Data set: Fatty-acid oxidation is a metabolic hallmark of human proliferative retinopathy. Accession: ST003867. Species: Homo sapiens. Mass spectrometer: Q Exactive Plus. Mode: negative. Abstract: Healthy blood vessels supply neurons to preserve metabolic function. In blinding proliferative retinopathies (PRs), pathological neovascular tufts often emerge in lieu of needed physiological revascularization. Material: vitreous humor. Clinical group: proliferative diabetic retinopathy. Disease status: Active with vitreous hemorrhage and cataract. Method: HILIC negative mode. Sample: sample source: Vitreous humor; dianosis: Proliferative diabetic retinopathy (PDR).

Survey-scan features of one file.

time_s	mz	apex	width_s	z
41	247.062	2.0e5	42	-
41	90.986	1.8e6	2	-
41	208.073	9.5e5	69	-
41	130.944	3.7e5	10	-
41	286.046	2.1e5	17	-
41	101.934	1.4e5	26	-
41	254.961	2.4e5	43	-
42	208.069	5.9e5	45	-
43	175.036	2.4e5	7	-
43	212.058	1.8e5	6	-
44	115.921	1.7e5	21	-
44	110.993	3.5e5	3	-
44	225.080	1.8e5	45	-
44	141.001	1.7e5	5	-
45	156.944	2.8e5	43	-
45	175.051	2.3e5	6	-
46	89.025	1.1e6	2	-
46	119.017	9.8e5	17	1
46	175.036	2.2e5	7	-
47	205.054	2.3e5	43	-
47	232.979	3.0e5	51	-
47	330.998	2.0e5	37	-
47	141.001	1.5e5	3	-
47	89.024	1.4e6	2	-
49	89.024	1.4e6	2	-
49	90.986	1.8e6	2	-
49	177.040	1.2e6	7	-
49	299.117	4.1e5	47	-
49	260.956	2.5e5	40	-
49	95.980	2.1e5	23	-
49	175.035	2.3e5	2	-
49	233.924	2.1e5	38	-
49	312.987	1.7e5	32	-
50	175.051	2.5e5	8	-
50	173.958	1.0e6	57	-
50	100.934	9.6e5	4	-
50	188.971	8.6e5	47	-
50	253.021	1.1e6	48	-
50	141.001	1.6e5	3	-
51	246.940	7.2e5	41	-
51	89.024	1.4e6	3	-
51	155.947	4.1e5	27	-
51	221.085	1.6e5	19	-
51	99.006	4.2e5	83	-
51	345.014	2.5e5	40	-
52	90.986	1.9e6	4	-
52	196.994	2.5e5	41	-
52	175.035	2.3e5	6	-
52	208.935	2.3e5	39	-
52	232.925	1.0e6	40	-
52	299.063	7.3e5	43	-
52	169.963	2.6e5	41	-
52	96.977	1.4e5	19	-
53	285.101	1.1e6	72	-
53	174.955	6.8e5	51	-
53	110.993	3.2e5	8	-
54	187.973	1.2e6	48	-
54	257.046	3.7e5	48	-
54	90.986	1.8e6	3	-
54	287.044	1.6e5	25	-
54	246.995	1.8e5	42	-
54	292.891	1.6e5	36	-
55	212.059	1.7e5	9	-
56	175.051	2.3e5	6	-
56	365.110	1.9e5	42	-
56	201.989	4.1e5	43	-
56	141.001	1.6e5	7	-
56	383.120	1.5e5	32	-
56	289.073	1.4e5	19	-
57	695.316	5.0e5	3	1
57	205.160	2.7e5	51	-
57	175.036	2.7e5	13	-
57	78.967	1.4e5	1	-
57	202.986	2.8e5	45	-
58	127.001	3.9e5	31	-
58	165.041	3.7e5	8	-
58	175.037	2.3e5	3	-
59	313.079	2.9e5	5	-
59	190.999	1.8e5	42	-
59	157.123	7.7e5	6	-
59	91.022	1.5e5	5	-
60	242.176	6.2e5	6	-
60	233.166	5.3e5	3	1
60	367.213	3.2e5	2	1
60	239.060	8.4e5	3	-
60	223.028	3.8e5	7	-
60	287.213	2.2e5	3	1
60	240.059	1.4e5	2	-
60	198.966	2.7e5	42	-
60	357.192	1.8e5	5	-
60	119.017	9.1e5	21	-
60	99.045	6.4e5	13	-
60	194.053	2.4e5	46	-
60	297.047	1.8e5	2	-
60	221.155	1.8e5	5	-
60	313.166	1.5e5	4	-
60	71.014	1.4e5	1	-
61	90.986	1.7e6	2	-
61	271.086	6.4e5	52	-
61	176.043	1.8e6	67	1
61	185.082	3.4e5	12	-
61	285.135	2.2e5	6	-
61	373.187	1.8e5	7	-
62	194.057	3.2e5	49	1
62	249.038	2.3e5	49	-
62	167.072	1.6e5	5	-
62	293.176	1.6e5	12	-
62	309.171	1.6e5	6	-
62	327.145	1.4e5	4	-
62	123.012	1.6e6	6	-
62	497.335	2.9e5	4	1
62	241.108	2.8e5	9	-
62	192.070	2.2e5	9	-
62	490.306	2.1e5	4	-
62	329.161	3.3e5	7	-
62	474.222	2.5e5	8	-
62	223.134	1.9e5	8	-
62	257.140	1.8e5	10	-
62	371.172	1.5e5	4	-
63	583.282	2.1e5	4	1
63	259.155	2.0e5	4	-
63	174.059	1.7e5	4	-
63	225.176	1.7e5	2	-
63	327.182	1.5e5	8	-
63	375.203	1.5e5	7	-
63	511.349	1.2e6	4	1
63	113.022	8.3e5	14	-
63	271.119	4.9e5	9	-
63	227.168	4.9e5	11	-
63	155.072	4.6e5	12	-
63	113.061	4.3e5	10	-
63	433.297	3.5e5	9	-
63	315.145	2.4e5	8	-
63	253.108	2.1e5	8	-
63	195.051	2.0e5	39	-
63	169.087	1.7e5	10	-
63	494.302	1.6e5	7	-
63	220.065	1.6e5	25	-
63	170.057	1.5e5	8	-
63	301.166	1.5e5	9	-
63	266.161	4.3e5	7	-
63	317.161	2.9e5	8	1
63	407.281	2.4e5	11	-
63	387.203	2.2e5	7	-
63	97.066	2.2e5	13	-
63	139.077	2.1e5	9	-
63	331.140	1.9e5	8	-
63	331.177	1.5e5	6	-
64	512.308	2.6e5	4	1
64	315.135	2.6e5	9	-
64	283.155	2.2e5	7	-
64	153.092	1.8e5	4	-
64	313.130	1.8e5	5	-
64	217.003	7.0e5	13	-
64	416.270	2.1e5	11	-
64	206.140	1.9e5	10	-
64	199.098	1.5e5	6	-
64	247.170	1.6e6	12	-
64	201.026	2.1e5	8	-
64	255.124	1.8e5	10	-
64	259.119	1.5e5	6	-
65	237.113	3.1e5	9	-
65	195.103	1.6e5	7	-
65	343.140	1.6e5	3	-
65	95.050	1.5e5	5	-
65	257.103	3.3e5	11	-
65	215.093	2.4e5	10	-
65	243.124	1.6e5	7	-
65	269.103	1.5e5	4	-
65	227.093	1.4e5	7	-
65	142.020	6.4e5	26	-
65	226.158	4.8e5	11	-
65	301.129	1.9e5	9	-
65	223.020	1.8e5	14	-
65	197.082	1.5e5	3	-
65	201.077	5.4e5	11	-
65	145.014	4.6e5	2	-
65	299.150	2.6e5	11	-
65	289.130	1.7e5	8	-
65	137.061	1.7e5	11	-
65	333.156	1.7e5	9	-
65	227.202	1.4e5	14	-
66	368.268	2.2e5	7	-
66	233.103	1.4e5	9	-
66	129.019	2.3e5	1	-
66	331.130	1.9e5	11	-
66	143.021	1.5e5	6	-
66	111.045	2.4e5	13	-
66	287.114	3.4e5	10	-
66	273.134	2.5e5	11	-
66	140.035	2.2e5	10	-
66	116.072	2.0e5	27	-
66	175.035	1.8e5	1	-
66	229.108	1.6e5	9	-
66	243.087	1.5e5	6	-
67	145.014	8.4e5	1	-
67	199.109	8.0e5	12	-
67	367.265	7.0e5	10	-
67	263.135	4.8e5	11	-
67	248.174	3.4e5	9	-
67	160.912	3.3e5	57	-
67	239.129	2.9e5	11	-
67	239.092	2.5e5	8	-
67	345.156	2.0e5	10	-
67	225.176	1.9e5	9	-
67	151.077	1.7e5	4	-
67	450.176	1.8e6	10	1
67	129.061	1.4e6	2	-
67	451.214	1.3e6	9	1
67	473.219	7.9e5	11	-
67	275.150	4.2e5	11	-
67	204.124	1.7e5	2	-
67	168.067	1.4e5	9	-
67	129.019	5.1e5	2	-
67	362.186	4.0e5	11	1
67	213.113	1.7e5	3	-
68	112.052	1.7e6	1	-
68	145.014	1.3e6	2	-
68	217.108	4.3e5	12	-
68	201.113	3.2e5	11	-
68	288.157	2.1e5	11	-
68	159.066	1.9e5	9	-
69	90.986	1.4e6	3	-
69	261.138	1.2e6	12	1
69	421.204	2.5e5	10	-
69	83.014	2.0e5	3	-
69	208.935	1.7e5	11	-
69	245.103	1.5e5	3	-
69	130.944	5.6e5	47	-
69	200.096	2.0e5	13	-
69	115.004	2.9e5	3	-
70	391.193	1.9e5	7	-
70	123.012	1.8e6	3	-
70	129.019	1.1e6	2	-
70	169.018	2.2e5	75	-
70	175.035	2.1e5	3	-
70	130.087	1.7e5	10	-
71	361.182	1.8e6	11	-
71	175.061	2.7e5	9	-
71	97.029	1.9e5	12	-
71	163.098	1.6e5	10	-
71	141.001	1.4e5	10	-
71	123.012	1.8e6	1	-
71	135.066	6.4e5	3	-
71	454.189	3.3e5	9	-
71	159.078	1.5e5	7	-
71	263.150	3.4e5	12	1
71	105.989	1.4e5	9	-
72	219.124	1.6e5	5	-
72	146.025	2.9e5	11	-
72	129.056	1.9e5	13	-
72	211.073	1.8e5	9	-
72	175.051	1.7e5	3	-
72	191.056	1.5e5	8	-
72	132.067	1.5e5	8	-
72	125.036	6.9e5	6	-
72	115.004	5.8e5	3	-
72	71.014	5.1e5	4	-
72	96.977	1.6e5	2	-
72	178.051	1.4e5	4	-
73	156.067	2.1e5	7	-
73	317.099	1.9e5	10	-
73	427.170	1.9e5	7	-
73	212.062	2.4e5	11	-
73	218.986	1.6e5	2	-
74	113.036	1.6e5	13	-
74	135.066	1.3e6	3	-
74	113.055	1.1e6	3	-
74	71.014	7.0e5	2	-
74	83.014	4.7e5	5	-
74	143.035	3.5e5	6	-
74	205.072	2.6e5	11	-
74	175.035	1.7e5	2	-
74	109.996	6.6e5	7	-
74	237.098	1.8e5	8	-
74	454.161	1.5e5	6	-
75	203.129	6.4e5	12	-
75	148.041	4.4e5	8	-
75	152.055	2.7e5	8	-
75	112.047	2.4e5	3	-
75	110.000	1.5e5	6	-
75	175.025	1.4e5	8	-
75	127.051	1.4e5	10	-
75	101.024	1.2e6	5	-
75	121.051	6.6e5	2	-
75	177.077	3.5e5	8	-
75	135.066	1.5e6	1	-
75	75.009	1.2e6	4	-
75	83.014	4.5e5	1	-
75	212.062	2.4e5	5	-
76	71.014	9.2e5	1	-
76	115.004	7.3e5	3	-
76	247.041	6.0e5	62	-
76	149.082	5.7e5	11	-
76	133.051	3.8e5	9	-
76	175.050	2.2e5	5	-
76	209.074	1.6e5	3	-
76	101.024	1.5e6	1	-
76	130.064	7.6e5	5	-
76	453.157	4.8e5	8	-
76	117.019	2.6e5	8	-
76	281.124	1.5e5	9	-
76	91.985	1.4e5	3	-
76	75.009	1.4e6	1	-
76	125.036	9.2e5	3	-
76	83.014	4.2e5	2	-
76	163.007	3.8e5	2	-
76	112.048	2.8e5	4	-
76	211.065	2.3e5	35	-
76	115.921	2.1e5	16	-
76	101.934	1.9e5	7	-
77	100.934	1.2e6	19	-
77	173.046	8.2e5	11	-
77	111.009	7.1e5	10	-
77	128.055	5.9e5	5	-
77	155.002	5.0e5	30	-
77	154.051	3.4e5	11	-
77	77.970	3.1e5	12	-
77	181.054	2.6e5	9	-
77	96.977	2.2e5	6	-
77	194.058	2.1e5	5	-
77	285.065	1.8e5	9	-
77	221.103	1.7e5	8	-
77	133.014	1.6e5	4	-
77	177.040	1.3e6	38	-
77	99.009	1.3e6	10	-
77	115.004	7.1e5	2	-
77	204.088	2.5e5	11	-
77	78.967	1.9e5	8	-
77	110.993	4.7e5	8	-
77	177.023	1.8e5	9	-
77	119.017	9.2e5	3	-
77	206.039	2.1e5	9	-
77	176.976	1.9e5	19	-
78	110.000	1.7e5	5	-
78	184.044	1.5e5	6	-
78	511.328	1.4e5	2	-
78	127.004	1.5e5	8	-
78	71.014	1.2e6	3	-
78	109.996	7.9e5	5	-
78	73.029	4.7e5	11	-
78	112.048	4.0e5	5	-
78	85.027	1.5e5	4	-
78	309.171	1.4e5	7	-
79	85.029	1.1e6	15	-
79	83.014	4.1e5	2	-
79	112.048	3.2e5	3	-
79	112.041	2.2e5	7	-
79	175.051	2.1e5	5	-
79	149.061	1.6e5	6	-
79	75.009	1.8e6	3	-
79	127.040	4.2e5	16	-
79	243.064	2.9e5	10	-
79	233.067	2.0e5	9	-
79	173.009	6.0e5	11	-
79	142.999	2.2e5	9	-
79	239.023	1.9e5	10	-
79	267.054	1.3e6	12	1
79	204.971	1.6e5	5	-
79	233.030	1.5e5	8	-
80	117.056	2.4e5	9	-
80	145.051	2.3e5	18	-
80	100.934	1.1e6	4	-
80	268.112	6.1e5	13	-
80	159.030	2.2e5	6	-
80	162.049	1.7e5	9	-
80	221.012	1.5e5	5	-
80	111.001	1.5e5	6	-
80	83.014	4.5e5	3	-
80	190.992	1.6e5	4	-
80	71.014	1.3e6	2	-
80	143.035	4.1e5	7	-
80	251.114	2.8e5	12	-
80	261.057	2.0e5	17	-
81	92.982	1.7e5	2	-
81	114.020	1.4e5	5	-
81	202.072	4.6e5	13	-
81	103.040	3.6e5	16	-
81	115.040	3.5e5	19	-
81	175.051	1.9e5	3	-
81	124.012	1.8e5	13	-
81	136.070	1.6e5	3	-
81	215.010	2.3e5	5	-
81	91.985	1.8e5	8	-
81	103.015	1.8e5	7	-
81	181.010	1.8e5	12	-
81	114.057	1.5e5	2	-
81	129.031	1.1e6	4	-
81	175.035	1.9e5	4	-
81	233.046	1.7e5	23	-
82	253.093	8.4e5	14	-
82	147.066	3.9e5	17	-
82	227.067	3.6e5	9	-
82	253.038	2.5e5	10	-
82	140.047	2.0e5	6	-
82	253.075	1.5e5	4	-
82	311.135	1.5e5	7	-
82	246.081	6.3e5	13	-
82	195.088	6.3e5	14	-
82	283.052	4.9e5	12	-
